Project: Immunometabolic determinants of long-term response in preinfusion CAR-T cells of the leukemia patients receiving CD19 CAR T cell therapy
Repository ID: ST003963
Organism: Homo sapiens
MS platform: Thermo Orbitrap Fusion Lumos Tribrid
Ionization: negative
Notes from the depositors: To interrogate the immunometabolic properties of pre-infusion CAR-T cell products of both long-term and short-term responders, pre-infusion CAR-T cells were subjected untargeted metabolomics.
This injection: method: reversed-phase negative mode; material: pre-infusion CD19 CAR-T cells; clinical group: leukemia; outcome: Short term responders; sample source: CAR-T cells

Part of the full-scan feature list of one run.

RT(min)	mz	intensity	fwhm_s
12.02	328.9041	1.7e5	4
12.02	362.9414	8.0e4	3
12.02	330.8995	7.4e4	4
12.03	226.9661	2.7e5	3
12.03	294.9536	9.2e4	3
12.03	378.9188	6.7e4	11
12.03	130.9367	6.6e4	4
12.03	121.9048	6.3e4	7
12.03	262.9118	5.2e4	5
12.03	148.9500	4.6e4	3
12.03	476.8343	4.5e4	5
12.04	130.9838	3.4e5	4
12.04	119.9077	1.9e5	7
12.04	163.8977	1.9e5	8
12.04	272.9592	1.7e5	3
12.04	260.9165	1.5e5	6
12.04	202.1088	7.2e4	7
12.04	165.8946	6.7e4	6
12.04	374.8971	5.8e4	3
12.04	526.8496	5.8e4	5
12.04	408.8472	5.4e4	4
12.04	424.9118	5.3e4	3
12.04	229.9162	4.5e4	12
12.05	340.8597	3.4e5	4
12.05	342.8553	3.2e5	3
12.05	148.9190	2.8e5	5
12.05	390.8744	2.6e5	3
12.05	102.9337	2.0e5	5
12.05	308.9059	1.8e5	3
12.05	418.8948	1.4e5	2
12.05	458.8621	1.4e5	4
12.05	177.9034	1.3e5	5
12.05	310.9314	1.2e5	5
12.05	436.8676	1.2e5	3
12.05	538.8049	1.0e5	3
12.05	504.8555	8.9e4	2
12.05	356.9243	8.9e4	3
12.05	540.8010	8.5e4	3
12.05	486.8822	7.6e4	2
12.05	136.8947	6.9e4	6
12.05	101.9415	6.7e4	6
12.05	438.8641	6.3e4	2
12.05	147.9471	6.2e4	5
12.05	148.9392	6.0e4	5
12.05	193.9269	5.6e4	6
12.05	506.8515	5.4e4	3
12.05	456.8371	5.4e4	2
12.05	744.5543	4.9e4	8
12.05	223.9090	4.8e4	3
12.05	196.9232	4.8e4	3
12.05	460.8576	4.6e4	4
12.06	452.8453	2.4e5	3
12.06	372.9018	2.3e5	3
12.06	434.8721	2.3e5	2
12.06	178.9493	1.8e5	3
12.06	520.8324	1.6e5	3
12.06	164.9276	1.6e5	6
12.06	826.5615	1.5e5	13
12.06	440.8891	1.4e5	3
12.06	118.9664	1.4e5	3
12.06	454.8406	1.3e5	3
12.06	470.8175	1.3e5	2
12.06	320.8867	1.2e5	4
12.06	502.8595	1.2e5	2
12.06	189.9320	1.1e5	5
12.06	472.8133	9.4e4	2
12.06	191.9468	9.2e4	5
12.06	319.8898	8.6e4	3
12.06	338.8595	8.3e4	4
12.06	104.9291	8.2e4	5
12.06	202.1170	8.2e4	5
12.06	344.8516	8.0e4	4
12.06	522.8282	8.0e4	2
12.06	588.8200	7.5e4	3
12.06	570.8471	7.4e4	3
12.06	246.8866	7.0e4	4
12.06	145.9419	6.9e4	5
12.06	326.8798	6.2e4	3
12.06	166.9246	5.8e4	5
12.06	312.8583	5.7e4	3
12.06	278.8972	5.2e4	3
12.06	276.8812	5.1e4	2
12.06	323.8849	5.1e4	3
12.06	480.3100	5.0e4	5
12.06	590.8157	4.8e4	3
12.06	126.8812	4.6e4	10
12.06	149.9370	4.4e4	5
12.07	828.5761	2.3e5	7
12.07	202.0548	2.2e5	10
12.07	830.5916	1.8e5	15
12.07	568.3624	7.4e4	8
12.07	202.0473	7.1e4	6
12.07	361.8900	5.6e4	3
12.07	508.8765	5.2e4	5
12.08	885.5504	1.5e5	6
12.08	187.9421	1.5e5	11
12.08	362.8757	1.3e5	7
12.08	852.5761	5.0e4	7
12.08	204.9558	4.6e4	6
12.08	788.5456	4.5e4	5
12.08	747.5665	4.4e4	5
12.09	180.9737	3.0e5	14
12.09	230.9561	1.0e5	7
12.09	154.9744	9.8e4	9
12.09	170.8334	5.4e4	6
12.10	170.8712	5.0e4	11
12.11	112.9994	1.5e5	14
12.11	256.9553	1.0e5	8
12.11	134.8655	8.9e4	11
12.12	206.9720	2.0e5	17
12.12	132.8680	1.2e5	11
12.12	202.4721	7.8e4	6
12.12	195.0452	4.9e4	24
12.12	229.8745	4.5e4	19
12.12	202.0489	1.0e5	13
12.12	299.1490	4.5e4	10
12.13	128.0355	1.0e5	15
12.14	201.6828	1.1e5	5
12.17	121.0446	1.0e5	33
12.20	118.9243	4.7e4	12
12.23	201.6862	7.9e4	5
12.23	197.9641	5.8e4	15
12.25	117.0195	7.7e4	37
12.26	178.9781	8.7e4	18
12.27	111.0201	7.4e4	15
12.28	202.0580	1.1e5	6
12.33	125.8733	1.5e5	6
12.34	219.8456	1.5e5	21
12.34	243.8994	1.4e5	3
12.34	265.8511	6.2e4	22
12.34	245.8949	4.8e4	3
12.35	221.8425	9.8e4	22
12.36	257.8195	2.9e5	9
12.36	217.8657	1.9e5	14
12.36	127.8704	1.5e5	4
12.36	259.8163	1.1e5	10
12.37	255.8225	2.8e5	10
12.37	119.9472	7.5e4	3
12.37	189.8701	4.4e4	8
12.38	209.8338	3.0e5	6
12.38	215.8686	2.9e5	15
12.38	125.8735	2.5e5	6
12.38	179.8412	2.4e5	5
12.38	193.8163	2.2e5	5
12.38	181.8381	2.1e5	5
12.38	157.8634	1.9e5	7
12.38	164.8366	1.5e5	4
12.38	225.8975	1.5e5	17
12.38	159.8605	1.2e5	7
12.38	201.8073	1.1e5	5
12.38	163.8474	1.1e5	6
12.38	161.8503	1.1e5	6
12.38	183.8350	5.9e4	5
12.38	177.8453	5.7e4	6
12.38	203.8434	5.5e4	5
12.38	180.9001	5.3e4	6
12.38	227.8945	5.1e4	10
12.38	441.6821	4.4e4	3
12.39	201.8038	1.2e5	5
12.40	202.0900	2.0e5	68
12.40	128.0355	1.1e5	14
12.41	187.8615	2.2e5	11
12.41	225.9269	1.3e5	5
12.41	159.8790	4.5e4	8
12.42	222.8302	2.4e5	4
12.42	224.8272	2.3e5	4
12.42	189.8585	1.2e5	11
12.42	126.9053	1.2e5	10
12.42	209.9490	9.8e4	5
12.42	122.8944	6.6e4	9
12.42	226.8242	6.5e4	4
12.42	208.9361	4.5e4	6
12.43	214.8801	2.5e5	4
12.43	241.8992	2.2e5	4
12.43	245.8950	1.7e5	4
12.43	252.9165	1.2e5	6
12.43	249.8491	8.7e4	4
12.43	232.8590	7.4e4	5
12.43	207.9182	6.2e4	7
12.43	186.8980	5.8e4	4
12.43	251.8462	5.0e4	4
12.43	242.8877	4.8e4	5
12.43	234.8560	4.6e4	5
12.44	216.8773	6.8e4	4
12.45	273.8274	1.4e5	7
12.45	275.8243	1.3e5	7
12.45	106.0412	1.2e5	14
12.46	180.0339	1.3e5	6
12.46	109.0409	1.1e5	9
12.46	148.0519	4.9e4	11
12.49	134.0363	6.1e4	12
12.49	136.0518	5.5e4	13
12.49	116.0255	4.5e4	151
12.50	111.0201	1.2e5	18
12.50	109.0408	1.2e5	4
12.50	125.0358	9.3e4	11
12.50	141.0307	8.4e4	11
12.50	137.0358	8.1e4	16
12.50	122.0361	7.2e4	11
12.53	127.0151	7.4e4	31
